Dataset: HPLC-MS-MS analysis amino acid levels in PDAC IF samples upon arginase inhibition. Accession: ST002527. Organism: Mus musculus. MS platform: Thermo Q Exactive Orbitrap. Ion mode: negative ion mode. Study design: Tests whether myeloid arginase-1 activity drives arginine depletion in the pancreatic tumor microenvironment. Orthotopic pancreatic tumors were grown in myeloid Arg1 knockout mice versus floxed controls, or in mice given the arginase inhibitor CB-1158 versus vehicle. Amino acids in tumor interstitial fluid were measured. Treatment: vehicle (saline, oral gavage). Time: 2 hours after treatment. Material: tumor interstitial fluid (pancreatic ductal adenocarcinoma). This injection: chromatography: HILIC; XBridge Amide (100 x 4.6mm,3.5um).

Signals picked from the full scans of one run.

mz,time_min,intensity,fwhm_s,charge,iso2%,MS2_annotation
60.017,9.73,3.9e6,17,-,-,
141.062,9.73,1.4e6,20,-,-,
61.018,9.76,2.0e6,4,-,-,
65.014,9.80,1.8e6,38,-,-,
140.239,9.80,8.9e5,10,-,-,
141.801,9.80,8.7e5,9,-,-,
141.193,9.85,9.5e5,24,-,-,
140.998,9.85,7.7e5,34,-,-,
141.025,9.90,1.3e6,18,-,-,
141.063,9.92,9.5e5,17,-,-,
141.036,9.92,9.1e5,20,-,-,
141.799,9.92,8.9e5,11,-,-,
140.242,9.92,8.7e5,11,-,-,
60.017,9.95,3.7e6,7,-,-,
116.973,9.95,3.2e6,16,-,-,
140.972,9.95,1.3e6,18,-,-,
345.016,9.95,1.0e6,38,1,-,
263.012,9.95,8.8e5,35,-,-,
141.017,9.99,4.2e8,10,-,-,
89.025,10.02,1.2e7,11,-,-,
60.017,10.04,3.6e6,18,-,-,
155.002,10.11,2.1e6,17,-,-,
119.017,10.13,3.7e6,9,1,4,
179.038,10.13,3.4e6,7,1,4,
61.018,10.13,2.1e6,9,-,-,
221.031,10.13,1.5e6,7,-,-,
89.025,10.16,1.4e7,10,-,-,
61.018,10.23,2.1e6,13,-,-,
88.041,10.23,1.9e6,12,-,-,
65.014,10.28,1.8e6,12,-,-,
89.025,10.33,1.5e7,6,1,-,
60.017,10.33,2.8e6,7,-,-,
89.025,10.38,1.6e7,6,1,-,
88.041,10.38,1.9e6,40,-,-,
60.017,10.41,2.5e6,9,-,-,
61.988,10.41,1.7e6,12,-,-,
89.025,10.46,1.5e7,14,-,-,
119.035,10.53,3.9e6,128,-,-,
140.012,10.53,2.2e6,59,-,-,
96.970,10.53,2.1e6,23,-,-,
61.018,10.53,1.9e6,14,-,-,
60.017,10.56,2.6e6,49,-,-,
89.025,10.63,1.5e7,6,-,-,
89.025,10.76,1.5e7,17,-,-,
61.018,10.76,1.8e6,20,-,-,
96.970,10.84,2.3e6,20,1,-,
89.025,10.87,1.5e7,11,1,-,
89.025,10.97,1.4e7,23,-,-,
133.014,10.97,3.4e6,116,1,1,
61.018,11.02,1.8e6,18,-,-,
88.041,11.02,1.7e6,12,-,-,
89.025,11.04,1.4e7,8,-,-,
61.988,11.09,2.4e6,9,-,-,
96.970,11.12,2.3e6,29,-,-,
242.080,11.17,9.2e5,70,1,-,
155.002,11.20,2.7e6,126,-,-,
89.025,11.27,1.4e7,18,1,-,
60.017,11.27,2.2e6,6,1,-,
60.017,11.32,2.4e6,5,-,-,
61.018,11.32,1.8e6,32,-,-,
65.015,11.43,1.8e6,8,-,-,
89.025,11.55,1.3e7,6,-,-,
89.025,11.61,1.4e7,12,-,-,
61.988,11.61,2.9e6,32,-,-,
128.035,11.61,1.4e6,29,-,-,C5H6NO3-
98.972,11.61,1.1e6,85,-,-,
89.025,11.76,1.4e7,8,-,-,
96.970,11.76,2.0e6,24,-,-,
88.041,11.76,1.7e6,27,-,-,
89.025,11.81,1.3e7,6,-,-,
60.017,11.84,2.3e6,8,-,-,
60.017,11.94,2.4e6,12,-,-,
61.988,11.96,2.4e6,6,-,-,
131.083,12.01,2.6e6,31,1,-,
138.094,12.04,3.0e7,31,-,-,
137.090,12.06,1.1e6,30,-,-,
96.970,12.09,2.0e6,12,-,-,
89.025,12.21,1.3e7,13,-,-,
145.098,12.21,6.0e6,12,-,-,
119.035,12.21,3.5e6,12,-,-,
61.018,12.21,1.9e6,63,-,-,
128.035,12.21,1.5e6,35,-,-,C5H6NO3-
60.017,12.24,2.4e6,5,-,-,
183.113,12.26,1.4e6,34,-,-,
89.025,12.29,1.3e7,10,-,-,
145.098,12.29,6.3e6,21,1,-,
153.113,12.29,1.7e6,32,-,-,
60.017,12.31,2.5e6,29,1,-,
133.014,12.31,2.2e6,9,-,-,
96.970,12.31,2.0e6,13,-,-,
128.035,12.31,1.5e6,35,-,-,C5H6NO3-
65.014,12.34,1.8e6,27,-,-,
88.041,12.34,1.7e6,33,-,-,
61.988,12.49,2.5e6,39,-,-,
98.972,12.59,8.2e5,48,-,-,
88.041,12.66,1.5e6,12,-,-,
96.970,12.71,2.1e6,21,-,-,
65.014,12.74,1.5e6,34,-,-,
89.025,12.86,1.4e7,39,1,-,
96.970,12.86,2.1e6,20,-,-,
